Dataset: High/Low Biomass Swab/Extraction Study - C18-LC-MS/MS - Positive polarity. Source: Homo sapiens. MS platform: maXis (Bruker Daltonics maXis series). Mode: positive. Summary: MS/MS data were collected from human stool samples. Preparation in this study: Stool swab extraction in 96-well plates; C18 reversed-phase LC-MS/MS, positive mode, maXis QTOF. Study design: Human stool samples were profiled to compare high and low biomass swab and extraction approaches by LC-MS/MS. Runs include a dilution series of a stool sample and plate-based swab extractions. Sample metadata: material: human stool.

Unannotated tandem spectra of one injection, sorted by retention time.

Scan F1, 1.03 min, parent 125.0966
(83.0844 467), (84.9584 693), (95.0470 350)
(102.9867 401), (107.0677 686), (107.0820 431)
(108.0905 482), (113.0344 409), (122.0493 503)
(125.0989 1000)

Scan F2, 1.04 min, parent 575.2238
(227.1585 128), (233.0757 189), (233.9842 128)
(261.1095 392), (337.1041 1000), (338.1082 228)
(365.1357 447), (366.1328 143), (377.1178 138)
(413.1474 147)

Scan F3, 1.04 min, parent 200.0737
(91.0556 365), (109.0651 400), (111.0813 365)
(119.0587 682), (161.0749 382), (163.0770 553)
(180.0898 477), (183.1030 477), (188.0452 371)
(200.0738 1000)

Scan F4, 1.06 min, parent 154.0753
(93.0337 254), (96.0323 264), (119.0024 229)
(125.0616 261), (131.0435 339), (137.0600 350)
(141.9991 257), (142.9602 243), (145.0167 229)
(154.0732 1000)

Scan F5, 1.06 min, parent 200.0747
(91.0564 412), (123.0848 425), (137.0581 477)
(140.0485 1000), (141.0946 464), (147.0397 490)
(153.0911 418), (171.0734 464), (172.0598 425)
(200.0752 647)

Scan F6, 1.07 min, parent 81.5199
(79.0189 1000)

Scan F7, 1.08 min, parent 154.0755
(84.9634 174), (105.0375 324), (111.0394 213)
(114.0440 176), (134.0603 203), (136.1074 224)
(137.0352 179), (140.0630 182), (149.1009 182)
(154.0736 1000)

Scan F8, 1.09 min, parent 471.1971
(157.0843 231), (203.9606 172), (207.0559 206)
(217.0435 180), (233.0767 303), (261.1101 504)
(262.1125 260), (267.0553 162), (337.1054 1000)
(337.1437 267)

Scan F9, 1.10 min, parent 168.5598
(80.0517 483), (95.0845 575), (96.9776 559)
(107.0883 483), (110.0111 483), (121.9725 550)
(123.0861 1000), (144.9622 908), (148.0443 550)
(166.0560 542)

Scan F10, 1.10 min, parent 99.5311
(79.0162 649), (88.0245 784), (96.0108 536)
(96.0244 196), (97.0293 1000)

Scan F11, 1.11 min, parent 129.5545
(82.0222 514), (91.0295 476), (96.0322 619)
(97.9905 562), (98.0318 609), (109.0486 609)
(113.0592 705), (117.0450 1000), (118.0468 619)
(127.9866 609)

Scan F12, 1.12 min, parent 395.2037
(157.0816 172), (196.1183 141), (233.0809 262)
(236.0503 194), (254.0555 130), (261.1089 1000)
(262.1113 223), (308.1050 165), (345.0174 130)
(393.2080 209)

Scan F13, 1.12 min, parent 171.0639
(111.0423 582), (125.0370 663), (127.0504 561)
(139.0409 725), (147.0323 582), (148.0258 786)
(155.1019 612), (159.0525 633), (161.0446 602)
(171.0606 1000)

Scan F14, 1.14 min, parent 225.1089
(97.0695 296), (107.0471 288), (158.0685 267)
(161.0596 329), (162.0553 283), (165.0531 283)
(171.0348 317), (197.0727 283), (204.0655 283)
(225.1099 1000)

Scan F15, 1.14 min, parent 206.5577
(95.0857 644), (105.0337 1000), (125.0992 683)
(125.9881 614), (161.0602 663), (163.0084 624)
(169.0153 614), (186.0764 713), (203.1124 624)
(204.0598 644)

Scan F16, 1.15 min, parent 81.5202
(79.0179 1000)

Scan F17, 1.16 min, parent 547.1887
(220.0294 210), (233.0711 278), (266.0552 195)
(323.0972 201), (337.1049 1000), (338.1143 373)
(343.8991 228), (358.1539 189), (364.6662 192)
(414.0771 204)

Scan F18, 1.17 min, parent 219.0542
(105.0332 709), (146.1128 294), (152.0552 294)
(178.9996 331), (183.1011 339), (191.0581 484)
(201.0407 367), (201.1087 331), (209.0704 407)
(219.0552 1000)

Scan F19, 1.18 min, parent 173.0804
(95.0527 670), (109.0123 670), (114.0930 1000)
(121.0235 689), (137.0586 864), (137.0975 922)
(154.0806 835), (155.1103 845), (155.1376 689)
(173.0781 932)

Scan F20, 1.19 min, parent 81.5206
(79.0153 1000)

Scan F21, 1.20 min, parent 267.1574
(89.0624 264), (126.0974 264), (135.1007 587)
(184.0750 281), (192.0935 306), (199.0620 446)
(226.9875 273), (237.2831 314), (249.0636 293)
(267.1581 1000)

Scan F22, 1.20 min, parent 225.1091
(123.1191 526), (135.0819 417), (137.0602 391)
(167.1413 391), (194.0715 404), (195.1227 468)
(201.1055 423), (213.9176 429), (215.0940 474)
(225.1094 1000)

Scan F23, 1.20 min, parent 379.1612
(171.0296 570), (176.0556 516), (181.0557 828)
(181.0848 516), (189.0524 570), (219.0580 969)
(227.0744 562), (262.1233 797), (300.1215 516)
(333.1537 1000)

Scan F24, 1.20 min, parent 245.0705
(87.0227 500), (87.0487 456), (130.0869 448)
(167.0813 779), (171.0920 551), (180.0936 463)
(217.0795 596), (218.0785 522), (227.1613 456)
(245.0704 1000)

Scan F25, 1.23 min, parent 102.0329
(78.9614 98), (78.9932 98), (79.0171 712)
(87.8891 142), (88.0238 1000), (90.8948 22)
(91.0250 134), (97.0264 234), (100.0340 130)

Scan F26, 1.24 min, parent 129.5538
(85.0623 602), (89.0317 561), (100.0406 684)
(101.0568 521), (109.0409 786), (113.0587 1000)
(114.0407 653), (116.0034 684), (118.0435 837)
(126.0395 571)

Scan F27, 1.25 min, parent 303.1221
(105.0305 527), (131.0616 574), (137.0578 1000)
(138.0656 597), (149.0571 860), (151.0420 597)
(157.0805 582), (193.0730 597), (199.0623 558)
(229.0953 597)

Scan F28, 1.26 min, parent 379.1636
(157.0928 653), (189.0471 579), (191.0632 694)
(199.0574 562), (217.0757 570), (219.0566 1000)
(245.0741 653), (277.0832 587), (301.1028 604)
(333.1570 752)

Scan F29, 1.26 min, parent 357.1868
(157.0479 286), (157.0837 1000), (163.0752 632)
(176.0820 291), (187.0323 332), (223.0940 509)
(234.9766 332), (268.1187 309), (316.3713 382)
(335.0893 304)

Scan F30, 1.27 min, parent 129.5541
(87.0505 425), (89.0636 534), (98.0278 397)
(109.0421 541), (111.0394 411), (113.0561 1000)
(114.0416 397), (119.0326 493), (126.0573 493)
(127.0481 397)

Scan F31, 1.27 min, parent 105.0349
(105.0339 1000), (105.0712 283)

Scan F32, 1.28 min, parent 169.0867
(89.0167 702), (105.0316 634), (116.0023 654)
(141.0505 826), (147.0612 692), (151.0978 750)
(152.9760 654), (153.0990 644), (159.0374 615)
(169.0839 1000)

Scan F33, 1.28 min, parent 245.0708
(158.0959 540), (167.0874 1000), (171.0849 555)
(199.0654 730), (204.9262 803), (217.0762 730)
(218.0745 664), (235.0846 511), (237.0811 540)
(245.0728 876)

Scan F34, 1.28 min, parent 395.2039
(183.1025 247), (222.0988 214), (233.0801 1000)
(236.0457 302), (239.2473 214), (254.0596 230)
(261.1089 899), (262.1113 653), (282.0829 247)
(342.1685 289)

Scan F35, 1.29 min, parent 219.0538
(105.0334 415), (147.0347 287), (154.0829 284)
(159.1036 396), (167.1080 345), (173.0459 585)
(183.1032 651), (196.0653 258), (211.1005 265)
(219.0538 1000)

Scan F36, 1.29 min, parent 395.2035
(183.1014 161), (233.0513 105), (233.0804 338)
(253.0487 139), (261.1109 1000), (261.1457 122)
(261.1778 142), (263.0770 105), (315.1347 120)
(357.0825 105)

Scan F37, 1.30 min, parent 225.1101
(82.0402 461), (95.0857 597), (126.0149 377)
(141.9591 455), (182.9937 409), (189.0506 422)
(197.0810 662), (207.0271 474), (212.9707 493)
(225.1132 1000)

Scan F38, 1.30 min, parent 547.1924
(129.1430 189), (161.0041 230), (233.0773 439)
(234.0236 227), (247.0127 183), (249.1296 203)
(254.1061 195), (305.0589 189), (337.1059 1000)
(545.1685 186)

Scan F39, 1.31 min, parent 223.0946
(97.0265 290), (99.0502 270), (161.0420 351)
(169.0076 314), (185.0608 290), (201.9382 298)
(207.1459 347), (209.0144 302), (214.0835 262)
(223.0938 1000)

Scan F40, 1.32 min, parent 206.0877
(105.0332 464), (120.0892 295), (143.1052 266)
(150.0320 257), (154.0752 333), (169.0050 270)
(186.0628 308), (187.0937 266), (195.0533 490)
(206.0856 1000)

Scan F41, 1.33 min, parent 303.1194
(116.0730 285), (137.0586 1000), (143.1061 377)
(167.0957 342), (217.0756 474), (224.0140 285)
(229.1103 338), (237.0903 316), (240.0445 390)
(245.0710 333)

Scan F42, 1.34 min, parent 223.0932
(141.0859 215), (167.0797 236), (175.0440 225)
(175.0835 251), (182.9114 265), (191.0203 236)
(207.1344 327), (209.0718 244), (216.1538 233)
(223.0920 1000)

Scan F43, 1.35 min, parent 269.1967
(125.0792 411), (133.0883 472), (135.1011 1000)
(136.1045 626), (149.0578 436), (157.0826 877)
(177.9601 399), (199.0637 570), (216.1918 448)
(233.0786 675)

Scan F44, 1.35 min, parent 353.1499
(105.0345 964), (135.1004 706), (158.0560 634)
(171.0827 741), (173.0471 875), (183.0994 875)
(183.1292 661), (191.0616 902), (219.0565 1000)
(236.0780 723)

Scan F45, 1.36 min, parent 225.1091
(99.0423 198), (100.9689 198), (105.0366 210)
(158.0786 222), (165.0659 207), (167.0887 235)
(183.0968 188), (185.0396 201), (207.1351 207)
(225.1102 1000)

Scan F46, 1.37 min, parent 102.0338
(79.0178 1000), (84.9597 210), (88.0226 387)
(96.9912 72), (97.0304 216), (97.0617 203)
(100.0332 154)

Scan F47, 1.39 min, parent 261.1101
(156.9682 97), (179.0652 87), (182.0842 93)
(195.9457 89), (199.0621 93), (206.0957 91)
(215.0883 121), (228.8156 86), (245.0706 146)
(261.1135 1000)

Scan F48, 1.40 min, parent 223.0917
(113.9685 764), (138.0467 729), (159.0575 835)
(161.0143 800), (184.0506 917), (193.0869 812)
(205.0822 1000), (212.1187 788), (213.0202 729)
(213.0898 812)

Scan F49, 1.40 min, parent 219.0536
(105.0321 495), (158.0411 312), (159.0676 303)
(160.9891 459), (166.0816 349), (183.1023 1000)
(191.0596 624), (207.0501 289), (216.0429 335)
(219.0535 326)

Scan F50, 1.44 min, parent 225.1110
(105.0329 247), (154.0771 266), (159.1001 274)
(167.1183 290), (205.0523 278), (207.1400 297)
(209.1365 309), (209.1566 282), (222.0632 247)
(225.1103 1000)

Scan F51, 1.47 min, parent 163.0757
(91.0314 172), (96.0907 187), (105.0344 449)
(112.0359 214), (123.0450 172), (131.0320 175)
(139.9858 301), (142.0487 160), (150.8710 148)
(163.0775 1000)

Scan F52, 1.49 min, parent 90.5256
(79.0173 930), (88.0217 1000)

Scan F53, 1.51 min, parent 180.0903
(105.0333 383), (137.0255 292), (144.0200 296)
(153.0277 308), (159.0701 300), (163.0753 399)
(167.0413 526), (171.0871 1000), (172.0870 328)
(180.0906 387)

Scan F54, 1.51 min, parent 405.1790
(163.0720 330), (183.0998 354), (199.0618 603)
(217.0650 312), (233.0797 447), (245.0706 1000)
(258.0994 238), (263.0794 291), (312.1000 238)
(359.2350 259)

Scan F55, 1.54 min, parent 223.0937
(103.0392 418), (113.1021 445), (121.1046 397)
(159.9767 397), (160.9791 418), (182.9895 466)
(183.0977 479), (193.0787 651), (214.0866 445)
(223.0972 1000)

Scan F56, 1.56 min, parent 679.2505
(238.9800 92), (274.0766 92), (335.1841 99)
(337.1046 609), (364.9553 122), (365.1376 1000)
(365.1889 99), (366.1373 234), (367.1335 121)
(402.0892 105)

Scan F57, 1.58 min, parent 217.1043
(129.0564 298), (143.1022 351), (157.0807 310)
(159.0626 302), (162.0023 293), (165.0876 289)
(181.0862 380), (183.1006 463), (201.1099 376)
(217.1064 1000)

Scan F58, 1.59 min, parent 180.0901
(105.0363 560), (111.0122 488), (126.1034 512)
(129.0754 496), (134.0028 496), (139.0445 576)
(143.9961 592), (154.0452 496), (168.0578 592)
(171.0838 1000)

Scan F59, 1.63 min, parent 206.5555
(105.0349 1000), (113.0618 329), (146.0936 376)
(169.0903 424), (179.0695 459), (186.0899 353)
(189.0361 329), (191.0577 347), (194.0411 353)
(195.0755 435)

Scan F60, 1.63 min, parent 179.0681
(105.0335 1000), (114.0470 538), (118.0452 538)
(119.0483 555), (125.0983 580), (132.0833 538)
(143.1041 689), (163.0744 555), (166.0482 580)
(171.0807 706)
